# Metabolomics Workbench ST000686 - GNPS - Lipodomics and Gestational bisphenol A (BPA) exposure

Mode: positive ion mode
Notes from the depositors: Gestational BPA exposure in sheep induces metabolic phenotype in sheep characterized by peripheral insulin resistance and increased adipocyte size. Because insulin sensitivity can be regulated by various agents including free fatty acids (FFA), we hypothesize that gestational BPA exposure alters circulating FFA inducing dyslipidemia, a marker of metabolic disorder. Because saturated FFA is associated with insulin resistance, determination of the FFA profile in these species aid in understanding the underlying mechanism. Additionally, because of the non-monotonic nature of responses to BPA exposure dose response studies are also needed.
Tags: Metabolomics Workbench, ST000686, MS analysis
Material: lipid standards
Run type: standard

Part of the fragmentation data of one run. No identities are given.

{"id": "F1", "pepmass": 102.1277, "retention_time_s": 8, "mz_values": [102.126,60.045,60.082,58.066,74.096], "intensity_values": [100,69,28,4,2]}

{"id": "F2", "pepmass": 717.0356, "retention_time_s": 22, "mz_values": [717.035,591.025,465.021,609.041,549.132,422.971,527.217,548.981,483.030,440.981], "intensity_values": [100,90,37,35,32,22,20,14,11,11]}

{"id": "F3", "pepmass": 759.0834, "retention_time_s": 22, "mz_values": [623.250,611.247,377.034,699.046,595.080,541.042,295.030,551.217,512.985,569.224], "intensity_values": [100,88,49,33,30,28,28,27,27,26]}

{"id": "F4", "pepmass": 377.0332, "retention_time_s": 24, "mz_values": [213.026,295.030,377.033,256.963,156.963,124.937,317.185], "intensity_values": [100,40,30,6,4,3,2]}

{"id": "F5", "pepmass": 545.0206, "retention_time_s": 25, "mz_values": [299.009,545.019,135.003,463.017,268.999,381.012,381.086,217.005,186.994,484.936], "intensity_values": [100,62,50,35,14,10,9,7,6,5]}

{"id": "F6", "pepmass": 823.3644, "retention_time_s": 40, "mz_values": [437.194,409.165,823.367], "intensity_values": [100,30,25]}

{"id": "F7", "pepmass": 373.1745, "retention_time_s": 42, "mz_values": [59.062,373.173,136.929,192.993,253.052,294.866,253.018,214.955,136.935,211.005], "intensity_values": [100,12,12,9,8,6,5,5,5,4]}

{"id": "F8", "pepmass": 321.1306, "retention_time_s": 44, "mz_values": [321.131,149.060,199.093,242.986,105.031,260.961,98.973], "intensity_values": [100,14,5,4,3,2,1]}

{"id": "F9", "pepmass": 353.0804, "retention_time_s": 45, "mz_values": [353.081,292.971,293.079,74.098,233.076,123.045,232.919,82.075,335.253], "intensity_values": [100,18,18,12,7,7,6,4,3]}

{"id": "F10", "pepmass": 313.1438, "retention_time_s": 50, "mz_values": [149.023,91.055,205.085,313.145,268.223,121.027,65.041,295.172,144.064,269.229], "intensity_values": [100,77,25,16,3,3,2,2,2,2]}

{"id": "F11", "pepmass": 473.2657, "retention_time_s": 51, "mz_values": [473.267,59.062,430.896,369.131,251.120], "intensity_values": [100,31,2,2,2]}

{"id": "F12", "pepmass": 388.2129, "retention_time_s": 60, "mz_values": [388.212,371.315,163.074,129.054,371.227,149.025,328.218,241.182,259.192,147.065], "intensity_values": [100,22,21,20,14,10,9,7,6,5]}

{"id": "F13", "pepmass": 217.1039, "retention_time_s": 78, "mz_values": [217.105,98.977,157.019,200.087,129.068,155.080,54.989,114.920], "intensity_values": [100,15,10,5,3,2,2,1]}

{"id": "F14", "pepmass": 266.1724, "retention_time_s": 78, "mz_values": [266.172,149.024,150.026,164.951,122.029,107.966,121.027], "intensity_values": [100,27,16,6,3,3,1]}

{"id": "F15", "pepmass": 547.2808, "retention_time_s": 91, "mz_values": [547.281,59.062,119.086,530.379,403.242,460.963,503.012,339.006,357.015,440.834], "intensity_values": [100,17,9,5,3,3,2,2,1,1]}

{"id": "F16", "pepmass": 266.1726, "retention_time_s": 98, "mz_values": [266.173,150.027,149.022,165.004,121.029,205.084,122.033,164.956,123.081,224.135], "intensity_values": [100,26,24,5,4,4,4,2,2,2]}

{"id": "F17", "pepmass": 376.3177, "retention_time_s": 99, "mz_values": [376.319,256.964,274.974,317.025,341.267,316.902,88.111,214.952,274.935,98.978], "intensity_values": [100,85,23,10,9,4,3,3,3,3]}

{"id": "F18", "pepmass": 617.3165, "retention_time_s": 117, "mz_values": [532.337,617.314,473.264,327.289,146.981,104.107], "intensity_values": [100,75,36,4,4,3]}

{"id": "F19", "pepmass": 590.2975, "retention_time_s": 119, "mz_values": [532.338,590.297,473.266,327.289,104.108,146.981], "intensity_values": [100,94,52,8,6,3]}

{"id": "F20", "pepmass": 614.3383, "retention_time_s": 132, "mz_values": [532.340,614.341,473.266,451.220,554.319,104.108,327.289,511.231], "intensity_values": [100,72,41,27,12,4,3,3]}

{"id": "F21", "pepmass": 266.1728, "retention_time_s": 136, "mz_values": [266.173,150.026,149.023,164.953,165.002,206.089,115.080,122.033], "intensity_values": [100,33,31,4,4,3,3,3]}

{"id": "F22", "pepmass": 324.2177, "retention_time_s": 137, "mz_values": [324.220,149.023,205.085,279.160], "intensity_values": [100,88,40,28]}

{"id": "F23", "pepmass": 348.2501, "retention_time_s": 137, "mz_values": [348.251,331.002,313.276,294.905,331.284,113.063,253.000,212.967,174.987,57.079], "intensity_values": [100,7,3,2,2,2,2,2,1,1]}

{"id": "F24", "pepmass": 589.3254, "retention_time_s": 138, "mz_values": [589.329,528.824,125.001,59.061], "intensity_values": [100,24,8,5]}

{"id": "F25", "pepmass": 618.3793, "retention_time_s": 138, "mz_values": [618.382,533.345,88.112,473.267,144.112,474.256], "intensity_values": [100,60,24,10,7,3]}

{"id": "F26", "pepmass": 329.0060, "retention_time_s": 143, "mz_values": [98.985,329.006,174.991,252.997,251.001,176.986,247.008,255.117,137.058,262.982], "intensity_values": [100,58,48,34,27,23,10,8,7,6]}

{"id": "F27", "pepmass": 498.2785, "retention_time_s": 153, "mz_values": [498.280,88.113,372.972,420.821,481.396,463.117,390.980,457.337,385.009,436.857], "intensity_values": [100,67,24,11,9,9,8,6,6,5]}

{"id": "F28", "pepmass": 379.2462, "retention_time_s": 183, "mz_values": [379.246,214.954,258.965,335.258,256.965,232.965,257.002,172.943,275.012,338.968], "intensity_values": [100,27,11,7,6,5,4,3,3,3]}

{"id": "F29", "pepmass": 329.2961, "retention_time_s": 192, "mz_values": [329.296,98.984,174.992,252.994,270.147,176.988,80.975,57.074,262.983,123.116], "intensity_values": [100,15,8,6,4,4,3,3,3,3]}

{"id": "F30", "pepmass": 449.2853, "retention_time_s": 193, "mz_values": [367.283,449.283,389.263,315.229,104.993], "intensity_values": [100,41,23,10,9]}

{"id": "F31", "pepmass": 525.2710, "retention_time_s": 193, "mz_values": [465.250,525.272,391.214,213.004,405.229,367.280,409.224], "intensity_values": [100,26,16,8,4,3,2]}

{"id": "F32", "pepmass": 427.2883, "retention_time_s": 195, "mz_values": [427.293,175.046,409.282,344.988,262.985,293.233,157.066,101.008,82.955,185.117], "intensity_values": [100,34,18,14,10,6,3,2,2,1]}

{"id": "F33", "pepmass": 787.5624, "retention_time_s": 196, "mz_values": [443.269,787.564,727.542,309.211,695.516,635.496,383.249,401.258,653.504,327.222], "intensity_values": [100,99,37,19,13,12,11,9,9,8]}

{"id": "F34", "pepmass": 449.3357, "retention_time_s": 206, "mz_values": [449.340,59.062,367.283,389.274], "intensity_values": [100,96,6,5]}

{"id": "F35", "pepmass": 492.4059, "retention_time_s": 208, "mz_values": [102.128,475.298,363.172,419.235,492.403,307.110,433.272,251.047,436.233,163.016], "intensity_values": [100,73,58,41,33,30,22,18,10,8]}

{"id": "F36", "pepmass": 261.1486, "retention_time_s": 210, "mz_values": [98.976,140.002,158.995,141.005,99.979,159.031,160.037,201.022,160.003,201.067], "intensity_values": [100,29,26,23,20,17,13,9,8,7]}

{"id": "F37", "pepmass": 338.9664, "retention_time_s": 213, "mz_values": [256.963,338.969,274.973,149.025,158.994,279.057,114.962,98.978,154.930,212.977], "intensity_values": [100,88,27,18,14,12,12,12,9,6]}

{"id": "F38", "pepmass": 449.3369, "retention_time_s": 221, "mz_values": [59.062,449.337,149.024,405.033,88.117], "intensity_values": [100,76,18,3,3]}

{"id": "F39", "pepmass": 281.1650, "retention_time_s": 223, "mz_values": [151.028,150.026,149.023,207.091,281.166,122.032,123.034,206.090,205.086,121.029], "intensity_values": [100,78,57,16,13,4,4,4,4,3]}

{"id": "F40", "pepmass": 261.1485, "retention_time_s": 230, "mz_values": [98.975,99.979,140.002,141.004,160.035,178.050,159.033,201.061,116.989,201.024], "intensity_values": [100,23,22,21,11,9,9,9,8,8]}

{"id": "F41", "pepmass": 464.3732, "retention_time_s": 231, "mz_values": [74.097,464.371,171.137,431.088,421.016,361.017], "intensity_values": [100,95,12,5,3,3]}

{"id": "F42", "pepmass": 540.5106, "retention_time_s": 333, "mz_values": [540.511,59.063,327.200,523.400,59.077,133.092,165.090,262.986,253.109,191.108], "intensity_values": [100,29,23,17,6,6,4,4,4,3]}

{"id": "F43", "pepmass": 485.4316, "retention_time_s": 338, "mz_values": [485.433,59.063,425.146,425.043,468.364,365.104,88.113,197.080,58.888,295.143], "intensity_values": [100,55,8,4,3,3,3,3,2,2]}

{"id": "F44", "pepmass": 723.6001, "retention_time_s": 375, "mz_values": [723.601,664.527,540.535,184.073,516.518,534.526,510.523,124.999], "intensity_values": [100,30,17,8,2,2,2,1]}

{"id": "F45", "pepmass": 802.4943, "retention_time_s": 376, "mz_values": [802.497,715.461,532.235,445.205,463.214,223.975,772.513,773.016,579.533,799.867], "intensity_values": [100,41,23,16,9,7,5,4,4,2]}

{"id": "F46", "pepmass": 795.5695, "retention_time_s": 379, "mz_values": [795.568,262.051,198.974,202.977,184.965,244.040], "intensity_values": [100,73,4,2,2,2]}

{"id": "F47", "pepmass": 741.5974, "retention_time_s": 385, "mz_values": [682.507,558.515,681.505,557.511,556.508,739.192], "intensity_values": [100,50,17,16,6,2]}

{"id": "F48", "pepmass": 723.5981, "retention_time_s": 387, "mz_values": [723.601,664.526,540.534,510.523,516.515,534.526], "intensity_values": [100,32,15,2,1,1]}

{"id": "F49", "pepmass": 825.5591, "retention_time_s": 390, "mz_values": [825.555,740.575,681.503,554.213,680.508,557.513,555.218,556.514,765.649,822.526], "intensity_values": [100,82,26,12,12,11,7,6,6,4]}

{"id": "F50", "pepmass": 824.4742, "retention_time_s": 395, "mz_values": [739.575,824.477,554.219,680.502,556.510,737.450], "intensity_values": [100,95,39,37,18,9]}

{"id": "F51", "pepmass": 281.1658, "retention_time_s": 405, "mz_values": [151.028,150.026,149.023,207.091,281.168,206.090,122.033,123.036,205.086,161.030], "intensity_values": [100,87,65,15,15,8,5,4,4,3]}

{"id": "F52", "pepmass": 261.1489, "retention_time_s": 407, "mz_values": [98.976,140.001,159.033,141.004,160.038,99.978,201.064,158.996,160.000,201.029], "intensity_values": [100,34,28,25,24,20,16,10,10,9]}

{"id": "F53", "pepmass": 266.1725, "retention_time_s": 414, "mz_values": [266.173,150.026,149.023,206.088,122.034,121.028,164.955,192.960,205.972,65.039], "intensity_values": [100,100,94,10,8,7,6,6,2,2]}

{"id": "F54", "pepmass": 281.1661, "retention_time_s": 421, "mz_values": [151.028,150.026,149.023,281.165,207.091,206.089,121.028,122.031,123.033,205.084], "intensity_values": [100,87,61,14,14,7,6,6,3,3]}

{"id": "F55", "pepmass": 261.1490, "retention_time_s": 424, "mz_values": [98.976,99.981,141.007,201.064,140.000,201.109,141.037,201.026,160.032,159.036], "intensity_values": [100,37,27,22,20,17,11,9,8,8]}

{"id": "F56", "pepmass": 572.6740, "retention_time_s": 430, "mz_values": [265.270,264.269,383.316,355.285,334.243,266.274,543.456,383.339,425.324,411.351], "intensity_values": [100,98,62,46,40,36,26,22,15,15]}

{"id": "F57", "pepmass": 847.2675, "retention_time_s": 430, "mz_values": [847.274,571.510,572.011,562.504,264.268,547.499,845.035,563.003,334.243,542.461], "intensity_values": [100,33,15,4,2,1,1,1,1,1]}

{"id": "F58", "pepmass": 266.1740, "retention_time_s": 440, "mz_values": [149.023,150.027,266.174,206.090,122.032,224.103,121.030,192.071], "intensity_values": [100,99,31,11,9,5,5,5]}

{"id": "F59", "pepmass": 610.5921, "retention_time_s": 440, "mz_values": [610.584,283.261,59.062,464.308], "intensity_values": [100,14,11,3]}

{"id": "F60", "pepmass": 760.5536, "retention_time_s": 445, "mz_values": [760.553,579.536,492.346,580.538,671.312,758.501,628.271,739.032,715.459,603.902], "intensity_values": [100,32,13,7,6,5,5,5,5,5]}

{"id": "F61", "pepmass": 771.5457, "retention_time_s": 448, "mz_values": [771.545,429.239,492.346,472.281,636.420,763.611,579.532,580.542,762.603,588.554], "intensity_values": [100,18,10,9,6,6,5,4,3,3]}

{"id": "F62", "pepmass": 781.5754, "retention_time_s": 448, "mz_values": [781.577,492.346,646.447,579.533,493.351,654.286,646.948,741.477,779.565,580.542], "intensity_values": [100,26,7,6,4,3,3,2,1,1]}

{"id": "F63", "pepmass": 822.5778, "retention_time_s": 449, "mz_values": [822.579,784.586,764.611,785.586,725.509,764.516,579.534,601.518,492.343,800.546], "intensity_values": [100,64,45,17,16,15,12,11,11,8]}

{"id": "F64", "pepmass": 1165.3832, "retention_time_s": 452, "mz_values": [784.586,1165.387,785.588,725.512,601.520,579.540], "intensity_values": [100,54,21,11,7,4]}

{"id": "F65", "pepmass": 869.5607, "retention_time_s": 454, "mz_values": [869.565,784.586,725.513,601.519,579.537], "intensity_values": [100,68,12,5,2]}

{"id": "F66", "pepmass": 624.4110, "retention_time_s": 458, "mz_values": [607.395,495.267,551.332,439.204,624.420,383.144], "intensity_values": [100,48,43,14,8,7]}

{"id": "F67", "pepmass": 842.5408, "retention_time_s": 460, "mz_values": [842.544,784.587,725.512,601.518,579.534,146.982], "intensity_values": [100,51,12,7,2,1]}

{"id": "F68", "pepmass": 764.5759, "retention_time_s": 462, "mz_values": [184.073,579.537,185.076,102.128,186.077,663.457,762.141], "intensity_values": [100,97,27,23,11,7,4]}

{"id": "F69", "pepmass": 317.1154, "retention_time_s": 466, "mz_values": [256.965,317.113,274.977,215.076,258.249,257.000,98.976,154.933,196.926], "intensity_values": [100,80,38,14,11,7,5,4,3]}

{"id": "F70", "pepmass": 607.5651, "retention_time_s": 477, "mz_values": [607.569,551.330,495.269,281.285,547.924,253.256,383.146,83.086,439.213,71.087], "intensity_values": [100,2,2,1,1,1,1,1,1,1]}

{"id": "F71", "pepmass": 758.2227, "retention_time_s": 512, "mz_values": [758.225,281.051,503.109,429.090,341.019,415.038,355.070,299.062,221.084,147.065], "intensity_values": [100,16,14,9,7,6,6,4,4,2]}

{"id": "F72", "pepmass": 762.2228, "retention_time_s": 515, "mz_values": [762.222,184.073,283.050,507.105,505.108,431.089,281.052,506.107,282.052,343.017], "intensity_values": [100,44,5,5,4,4,4,3,3,3]}

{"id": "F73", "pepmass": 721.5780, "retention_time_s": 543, "mz_values": [721.580,397.276,451.222,347.293,580.537], "intensity_values": [100,13,1,1,1]}

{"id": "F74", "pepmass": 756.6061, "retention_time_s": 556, "mz_values": [756.611,696.589,337.242,355.253,397.294,416.311,714.606], "intensity_values": [100,38,22,8,2,2,1]}

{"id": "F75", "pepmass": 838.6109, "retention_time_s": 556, "mz_values": [778.592,838.616,419.247,761.510,773.541,791.553,680.621,498.311,437.256], "intensity_values": [100,54,12,7,5,4,3,2,2]}

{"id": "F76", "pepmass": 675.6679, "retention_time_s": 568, "mz_values": [640.631,360.353,675.671,658.643], "intensity_values": [100,16,12,3]}

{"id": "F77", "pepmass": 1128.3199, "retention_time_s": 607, "mz_values": [1128.321,429.090,355.071,503.109,281.052,1111.293,221.084,341.018,295.103,577.127], "intensity_values": [100,12,11,4,3,3,3,2,2,1]}

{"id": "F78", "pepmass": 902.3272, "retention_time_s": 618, "mz_values": [902.327,597.866,613.894,598.868,596.859,614.896,612.888], "intensity_values": [100,59,30,4,4,2,2]}

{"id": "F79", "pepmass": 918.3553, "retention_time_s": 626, "mz_values": [613.893,918.352,614.898,612.888,614.530,611.894,915.391,615.896], "intensity_values": [100,74,31,28,5,4,3,2]}

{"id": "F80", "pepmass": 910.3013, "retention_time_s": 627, "mz_values": [910.305,607.856,606.849,608.860,605.845,609.868,610.875,611.880,612.889,604.837], "intensity_values": [100,19,19,15,14,12,10,8,4,1]}

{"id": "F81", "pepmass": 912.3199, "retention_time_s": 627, "mz_values": [912.319,608.863,609.870,607.857,610.875,611.881,612.887,613.893,606.850], "intensity_values": [100,31,26,25,20,13,8,3,2]}

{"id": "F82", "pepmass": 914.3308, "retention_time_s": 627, "mz_values": [914.330,610.876,609.869,611.881,612.887,613.893,608.862,614.897,911.386], "intensity_values": [100,50,44,39,22,9,4,1,1]}

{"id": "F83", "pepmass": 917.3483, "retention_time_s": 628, "mz_values": [917.346,612.886,613.893,611.881,614.896,610.875,914.395], "intensity_values": [100,92,68,15,9,2,2]}

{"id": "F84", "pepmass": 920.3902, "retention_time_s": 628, "mz_values": [615.901,614.898,613.894,612.887,917.323,616.902,632.857,611.881,631.849,610.875], "intensity_values": [100,83,35,6,5,4,3,3,3,2]}

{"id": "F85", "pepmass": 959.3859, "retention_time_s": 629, "mz_values": [959.385,923.310,634.870,613.895,59.063,612.882,611.888,635.863], "intensity_values": [100,89,13,9,4,2,2,2]}

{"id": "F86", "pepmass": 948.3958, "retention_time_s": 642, "mz_values": [948.399,643.936,644.943,612.887,611.880,645.949,613.893,642.931,646.953,610.872], "intensity_values": [100,26,22,12,11,7,5,2,1,1]}

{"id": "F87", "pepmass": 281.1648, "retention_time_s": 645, "mz_values": [151.028,150.026,149.023,207.091,281.165,206.089,121.028,123.033,122.032,205.086], "intensity_values": [100,81,58,13,11,6,4,4,4,3]}

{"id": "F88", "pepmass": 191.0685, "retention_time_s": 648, "mz_values": [149.024,148.112,132.080,174.124,89.910,133.068,136.099,134.095,132.069,65.048], "intensity_values": [100,39,24,15,7,7,4,4,4,3]}

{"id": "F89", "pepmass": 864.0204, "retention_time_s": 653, "mz_values": [579.529,855.800,743.462,585.527,585.549,855.814,593.521,575.507], "intensity_values": [100,58,24,20,13,12,6,3]}

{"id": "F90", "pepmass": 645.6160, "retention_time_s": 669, "mz_values": [645.618,369.352,277.271,205.195,161.132,259.241,607.557,601.903,243.212,525.893], "intensity_values": [100,31,18,3,2,2,2,2,2,2]}

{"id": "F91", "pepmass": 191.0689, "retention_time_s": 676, "mz_values": [149.023,148.111,108.905,161.109,134.099,174.078,158.095,159.104,121.028,135.090], "intensity_values": [100,29,17,16,15,13,13,10,9,6]}

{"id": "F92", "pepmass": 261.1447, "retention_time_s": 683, "mz_values": [98.975,140.002,99.979,242.974,159.033,141.004,160.035,201.023,201.064,160.000], "intensity_values": [100,30,28,26,25,23,20,10,10,9]}

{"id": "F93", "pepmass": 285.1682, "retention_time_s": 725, "mz_values": [285.168,165.004,155.030,229.104,225.060,181.013,226.997,173.042,183.014,183.951], "intensity_values": [100,30,24,13,7,7,5,5,4,3]}

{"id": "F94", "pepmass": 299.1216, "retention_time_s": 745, "mz_values": [187.001,130.938,243.064,238.936,96.951,80.948,135.003,59.063,180.980,153.013], "intensity_values": [100,97,48,13,13,12,11,9,8,6]}

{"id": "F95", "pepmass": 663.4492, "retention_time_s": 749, "mz_values": [663.455,607.392,495.267,551.330,439.202,526.898,543.923,525.896,383.145,603.988], "intensity_values": [100,31,30,25,8,4,3,2,2,2]}
